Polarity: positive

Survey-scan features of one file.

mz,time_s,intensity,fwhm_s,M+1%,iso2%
712.664,960,1.7e1,4,-,-
528.545,960,1.5e1,4,-,-
621.404,960,1.4e1,4,-,-
594.586,960,6.0e1,9,-,-
813.504,960,5.4e1,6,-,-
648.640,960,4.9e1,4,-,-
182.193,960,3.4e1,12,-,-
565.548,960,3.3e1,4,-,-
523.354,960,2.6e1,6,-,-
645.611,960,2.2e1,9,-,-
568.576,961,5.7e1,2,-,-
604.577,961,5.3e1,3,-,-
536.509,961,4.6e1,13,-,-
140.997,961,3.4e1,12,-,-
640.653,961,2.6e1,5,-,-
523.487,961,2.1e1,6,-,-
184.990,961,5.5e1,4,-,-
624.627,961,4.2e1,11,-,-
932.619,961,2.9e1,5,-,-
443.340,961,2.0e1,4,-,-
170.091,961,1.7e1,4,-,-
619.417,961,1.6e1,3,-,-
617.422,962,6.2e1,4,-,-
184.984,962,5.2e1,6,-,-
676.674,962,2.6e1,5,-,-
663.454,962,2.3e1,3,-,-
623.602,962,2.3e1,6,-,-
663.655,962,1.8e1,3,-,-
101.507,962,1.4e1,5,-,-
355.281,962,1.4e1,4,-,-
638.647,962,4.4e1,8,-,-
583.587,962,3.8e1,12,-,-
581.587,962,3.0e1,4,-,-
570.587,962,2.5e1,6,-,-
535.490,962,2.1e1,5,-,-
397.290,962,1.4e1,2,-,-
527.538,962,1.4e1,4,-,-
512.503,963,3.3e1,3,-,-
633.415,963,2.9e1,4,-,-
690.684,963,2.4e1,3,-,-
102.128,963,2.3e1,9,-,-
643.578,963,1.8e1,3,-,-
622.617,964,5.2e1,3,-,-
548.502,964,3.2e1,3,-,-
313.241,964,3.0e1,8,-,-
413.256,964,2.6e1,3,-,-
546.496,964,2.5e1,6,-,-
686.653,964,2.0e1,4,-,-
928.240,964,1.5e1,6,-,-
650.419,964,1.1e1,4,-,-
648.634,964,5.0e1,9,-,-
540.546,964,4.1e1,7,-,-
662.659,964,3.4e1,6,-,-
555.560,964,2.9e1,3,-,-
651.654,964,2.5e1,8,-,-
625.624,964,2.0e1,5,-,-
665.652,964,1.9e1,5,-,-
410.246,964,1.5e1,4,-,-
143.959,965,5.0e1,7,-,-
332.296,965,4.9e1,4,-,-
275.273,965,4.6e1,5,-,-
688.658,965,3.3e1,10,-,-
589.538,965,3.2e1,5,-,-
674.645,965,3.1e1,11,-,-
584.600,965,2.5e1,5,-,-
383.296,965,2.3e1,3,-,-
245.880,965,1.5e1,4,-,-
616.576,965,4.7e1,21,-,-
658.629,965,2.6e1,4,-,-
217.108,965,1.8e1,4,-,-
222.147,966,6.3e1,4,-,-
610.616,966,4.3e1,5,-,-
633.606,966,3.0e1,18,-,-
494.463,966,2.6e1,4,-,-
706.713,966,2.1e1,5,-,-
639.647,966,1.7e1,3,-,-
568.569,966,6.1e1,4,-,-
139.988,966,6.0e1,21,-,-
621.606,966,3.4e1,6,-,-
520.472,966,3.2e1,3,-,-
631.582,966,2.6e1,5,-,-
112.088,966,2.1e1,15,-,-
407.336,966,2.1e1,5,-,-
384.332,966,2.0e1,2,-,-
471.244,966,1.3e1,3,-,-
507.462,966,1.2e1,4,-,-
590.557,967,6.2e1,30,-,-
618.597,967,5.2e1,5,-,-
591.557,967,4.1e1,12,-,-
498.498,967,2.6e1,4,-,-
514.525,967,2.1e1,5,-,-
665.671,967,2.0e1,5,-,-
533.364,967,1.7e1,3,-,-
696.631,967,1.5e1,7,-,-
594.595,967,6.3e1,8,-,-
524.510,967,4.4e1,8,-,-
553.554,967,3.9e1,9,-,-
676.654,967,3.8e1,2,-,-
632.618,967,3.7e1,3,-,-
635.617,967,2.9e1,18,-,-
533.454,967,2.2e1,7,-,-
570.461,967,1.8e1,5,-,-
550.528,968,6.2e1,9,-,-
642.582,968,3.3e1,10,-,-
569.591,968,3.0e1,3,-,-
690.672,968,2.9e1,5,-,-
927.234,968,1.6e1,4,-,-
604.570,968,5.8e1,14,-,-
548.517,968,3.3e1,4,-,-
603.552,968,2.9e1,14,-,-
549.521,968,2.7e1,9,-,-
649.640,968,2.2e1,4,-,-
541.547,968,1.9e1,5,-,-
578.557,969,6.4e1,10,-,-
712.640,969,1.9e1,8,-,-
464.412,969,1.2e1,3,-,-
636.629,969,5.2e1,10,65,-
538.521,969,5.0e1,11,-,-
674.656,969,3.3e1,6,-,-
621.626,969,2.4e1,4,-,-
686.630,969,1.8e1,3,-,-
728.692,969,1.5e1,4,-,-
582.478,969,1.3e1,4,-,-
545.474,969,1.1e1,5,-,-
554.550,970,5.2e1,21,-,-
146.979,970,3.5e1,11,-,-
537.511,970,2.1e1,5,-,-
656.614,970,2.0e1,5,-,-
441.323,970,1.7e1,4,-,-
612.615,970,3.8e1,5,-,-
140.993,970,3.7e1,8,-,-
647.610,970,2.7e1,5,-,-
615.560,970,2.6e1,12,-,-
223.991,970,2.3e1,4,-,-
184.985,971,4.3e1,4,-,-
614.562,971,3.8e1,4,-,-
146.983,971,3.7e1,12,-,-
522.497,971,3.7e1,9,-,-
561.501,971,2.5e1,5,-,-
544.494,971,1.7e1,3,-,-
618.584,971,5.5e1,7,-,-
632.602,971,4.6e1,4,-,-
663.450,971,3.0e1,5,-,-
534.492,971,2.7e1,4,-,-
245.877,971,1.7e1,3,-,-
124.087,971,1.1e1,9,-,-
646.626,972,4.4e1,6,-,-
676.656,972,3.3e1,4,-,-
500.513,972,2.1e1,7,-,-
671.627,972,2.0e1,12,-,-
217.105,972,1.9e1,5,-,-
438.381,972,1.7e1,5,-,-
470.464,972,1.5e1,6,-,-
494.460,972,1.2e1,5,-,-
650.642,972,6.2e1,13,-,-
582.594,972,5.1e1,7,-,-
688.658,972,4.2e1,4,-,-
662.649,972,4.0e1,7,-,-
600.544,972,3.0e1,5,-,-
705.512,972,1.7e1,6,-,-
715.208,972,1.7e1,9,-,-
558.496,972,1.6e1,6,-,-
596.603,973,5.1e1,12,-,-
624.637,973,4.5e1,6,-,-
704.691,973,3.0e1,5,-,-
565.545,973,2.9e1,8,-,-
628.559,973,2.8e1,5,-,-
313.242,973,2.5e1,8,-,-
670.620,973,2.1e1,4,-,-
611.529,973,1.1e1,5,-,-
268.228,973,5.2e1,4,-,-
600.411,973,3.9e1,6,-,-
579.560,973,3.5e1,16,-,-
599.408,973,3.3e1,5,-,-
611.618,973,2.9e1,3,-,-
339.337,973,2.6e1,5,-,-
661.620,973,2.1e1,5,-,-
613.548,973,2.0e1,7,-,-
497.480,973,1.4e1,3,-,-
568.576,974,6.2e1,9,-,-
602.557,974,4.8e1,27,-,-
605.574,974,4.6e1,11,-,-
250.176,974,4.4e1,4,-,-
660.641,974,3.9e1,6,-,-
630.576,974,3.4e1,4,-,-
508.467,974,2.0e1,6,-,-
443.322,974,1.8e1,9,-,-
763.493,974,1.7e1,5,-,-
581.578,974,3.4e1,18,-,-
619.581,974,3.0e1,5,-,-
642.597,974,2.7e1,7,-,-
182.964,974,2.6e1,4,-,-
399.299,974,2.2e1,5,-,-
645.621,974,1.7e1,4,-,-
684.648,974,1.3e1,5,-,-
548.504,975,4.1e1,7,-,-
182.191,975,3.6e1,4,-,-
607.592,975,3.4e1,7,-,-
582.580,975,4.9e1,3,-,-
664.674,975,3.8e1,9,-,-
536.513,975,3.8e1,5,-,-
593.564,975,3.4e1,5,-,-
651.655,975,2.7e1,5,-,-
546.502,975,2.5e1,6,-,-
622.621,976,6.2e1,5,-,-
644.603,976,4.1e1,9,-,-
413.280,976,2.9e1,6,-,-
566.558,976,5.6e1,3,-,-
604.559,976,5.0e1,3,-,-
553.542,976,2.8e1,5,-,-
662.645,977,4.9e1,15,-,-
562.524,977,4.9e1,22,-,-
603.562,977,2.7e1,6,-,-
526.411,977,1.1e1,4,-,-
574.524,977,4.0e1,4,-,-
652.659,977,2.8e1,4,-,-
528.536,977,1.9e1,5,-,-
634.613,978,4.9e1,4,-,-
628.195,978,4.4e1,3,52,-
508.485,978,2.6e1,12,-,-
111.521,978,2.2e1,13,-,-
429.308,978,2.1e1,3,-,-
522.500,978,3.8e1,6,-,-
496.475,978,2.3e1,6,-,-
643.200,978,2.3e1,4,-,-
443.339,978,2.2e1,5,-,-
102.128,978,2.2e1,5,-,-
540.545,979,3.8e1,3,44,-
665.656,979,2.4e1,5,-,-
583.604,979,2.2e1,5,-,-
480.434,979,2.0e1,10,-,-
704.712,979,1.7e1,4,-,-
582.590,979,5.8e1,9,-,-
568.576,979,5.4e1,3,-,-
649.634,979,3.2e1,9,-,-
605.564,979,2.8e1,5,-,-
443.317,979,2.3e1,4,-,-
533.484,979,2.0e1,4,-,-
747.563,979,1.6e1,3,-,-
149.940,979,1.1e1,2,-,-
579.555,980,4.1e1,8,-,-
690.680,980,3.1e1,12,-,-
534.498,980,2.8e1,8,-,-
684.632,980,2.5e1,5,-,-
141.955,980,1.8e1,5,-,-
453.782,980,1.1e1,4,-,-
565.534,980,3.9e1,10,-,-
664.656,980,3.7e1,7,-,-
184.982,980,3.6e1,4,-,-
337.332,980,3.6e1,5,-,-
715.194,980,1.5e1,7,-,-
618.584,981,5.5e1,8,-,-
540.535,981,5.0e1,5,-,-
445.323,981,2.4e1,4,-,-
679.462,981,1.5e1,4,-,-
715.656,981,1.4e1,5,-,-
566.557,981,6.0e1,3,-,-
385.301,981,2.9e1,7,-,-
642.583,981,2.7e1,4,-,-
557.459,981,2.2e1,8,-,-
217.105,981,2.1e1,8,-,-
250.176,981,1.7e1,8,-,-
380.333,981,1.4e1,4,-,-
112.087,982,2.8e1,15,-,-
645.591,982,2.6e1,6,-,-
341.266,982,2.2e1,4,-,-
525.515,982,2.0e1,5,-,-
763.517,982,2.0e1,6,-,-
571.480,982,1.8e1,4,-,-
679.692,982,1.5e1,2,-,-
406.328,982,5.2e1,18,-,-
538.528,982,5.0e1,11,-,-
650.648,982,4.6e1,8,-,-
616.565,982,4.3e1,6,-,-
925.645,982,3.6e1,5,-,-
574.529,982,3.4e1,14,-,-
646.633,982,3.4e1,7,-,-
366.307,982,1.3e1,5,-,-
564.548,983,5.5e1,4,-,-
102.130,983,2.2e1,3,-,-
507.465,983,2.1e1,5,-,-
550.520,983,5.5e1,7,-,-
103.957,983,2.5e1,15,-,-
484.485,983,2.4e1,7,-,-
186.986,983,1.2e1,3,-,-
578.559,984,6.3e1,6,-,-
596.601,984,5.2e1,17,-,-
604.571,984,5.2e1,10,-,-
536.515,984,3.7e1,9,-,-
630.580,984,3.5e1,5,-,-
714.684,984,2.1e1,6,-,-
510.494,984,3.3e1,5,-,-
674.651,984,3.1e1,7,-,-
102.126,984,3.0e1,7,-,-
928.225,984,1.5e1,7,-,-
634.617,985,5.6e1,6,-,-
622.617,985,5.4e1,28,-,-
646.624,985,3.7e1,6,-,-
572.509,985,2.2e1,4,-,-
102.093,985,1.9e1,3,-,-
660.641,985,4.6e1,8,-,-
602.549,985,4.0e1,12,-,-
637.641,985,3.3e1,3,-,-
184.985,985,3.2e1,5,-,-
561.502,985,2.5e1,5,-,-
595.577,985,2.5e1,3,-,-
686.654,985,2.0e1,5,-,-
495.467,985,1.6e1,3,-,-
717.688,985,1.6e1,4,-,-
580.569,986,6.3e1,6,-,-
540.546,986,4.5e1,11,-,-
638.650,986,3.7e1,6,54,-
672.621,986,3.4e1,5,-,-
537.504,986,3.1e1,7,-,-
663.634,986,1.8e1,3,-,-
526.406,986,1.4e1,5,-,-
660.626,986,4.2e1,5,-,-
401.285,986,4.0e1,6,-,-
609.604,986,3.7e1,9,-,-
522.496,986,2.9e1,4,-,-
140.998,986,2.3e1,3,-,-
702.689,986,1.6e1,3,-,-
568.570,987,5.5e1,6,-,-
562.531,987,4.4e1,5,-,-
548.512,987,4.0e1,12,-,-
567.557,987,3.2e1,6,-,-
647.616,987,2.7e1,6,-,-
597.613,987,1.9e1,5,-,-
687.550,987,1.1e1,3,-,-
514.520,987,1.0e1,4,-,-
621.612,987,3.7e1,12,-,-
700.656,987,3.2e1,6,-,-
595.594,987,3.1e1,5,-,-
357.251,987,3.0e1,4,-,-
576.534,988,5.3e1,3,-,-
589.539,988,2.6e1,9,-,-
630.585,988,4.2e1,4,-,-
650.646,988,4.1e1,3,-,-
536.516,988,4.1e1,18,-,-
443.336,988,2.7e1,7,-,-
789.595,988,2.4e1,3,-,-
440.341,988,1.3e1,4,-,-
552.548,989,4.6e1,5,-,-
751.511,989,2.6e1,3,-,-
518.462,989,2.0e1,6,-,-
656.596,989,1.9e1,4,-,-
505.436,989,1.7e1,3,-,-
519.461,989,1.6e1,5,-,-
607.588,989,3.8e1,22,-,-
429.312,989,2.5e1,8,-,-
620.608,990,5.4e1,4,-,-
588.531,990,3.3e1,4,-,-
561.510,990,2.4e1,5,-,-
445.304,990,2.4e1,5,-,-
746.561,990,1.7e1,5,-,-
500.491,990,1.5e1,5,-,-
749.539,990,5.9e1,5,-,-
618.595,990,5.2e1,6,-,-
616.573,990,3.9e1,8,-,-
663.465,990,3.2e1,7,-,-
496.481,990,2.6e1,8,-,-
597.592,990,2.3e1,4,-,-
747.555,990,1.9e1,6,-,-
229.138,990,1.1e1,3,-,-
744.580,991,5.3e1,4,-,-
632.609,991,4.9e1,10,-,-
554.557,991,4.6e1,9,-,-
184.988,991,2.9e1,8,-,-
572.531,991,2.2e1,3,-,-
391.288,991,2.1e1,7,-,-
733.548,991,1.9e1,5,-,-
521.475,991,1.6e1,5,-,-
145.961,991,1.6e1,6,-,-
674.639,991,3.2e1,6,-,-
636.642,992,4.7e1,7,42,-
678.677,992,3.2e1,10,-,-
701.556,992,2.8e1,8,-,-
217.102,992,2.6e1,17,-,-
645.602,992,2.6e1,13,-,-
570.580,992,2.4e1,5,-,-
665.659,992,1.9e1,3,-,-
105.954,992,1.4e1,6,-,-
634.617,992,6.0e1,8,-,-
705.506,992,5.9e1,5,57,-
618.588,992,4.5e1,6,63,-
605.573,992,4.2e1,5,-,-
644.597,992,3.3e1,5,-,-
371.272,992,2.7e1,5,-,-
397.324,992,2.4e1,7,-,-
143.963,992,1.7e1,7,-,-
548.520,993,3.2e1,6,-,-
399.320,993,2.6e1,6,-,-
692.689,993,2.3e1,6,-,-
483.466,993,1.3e1,6,-,-
927.238,993,1.2e1,3,-,-
357.263,993,4.5e1,9,-,-
568.580,993,4.2e1,6,-,-
623.627,993,2.6e1,4,-,-
112.091,993,2.0e1,5,-,-
546.496,993,1.9e1,5,-,-
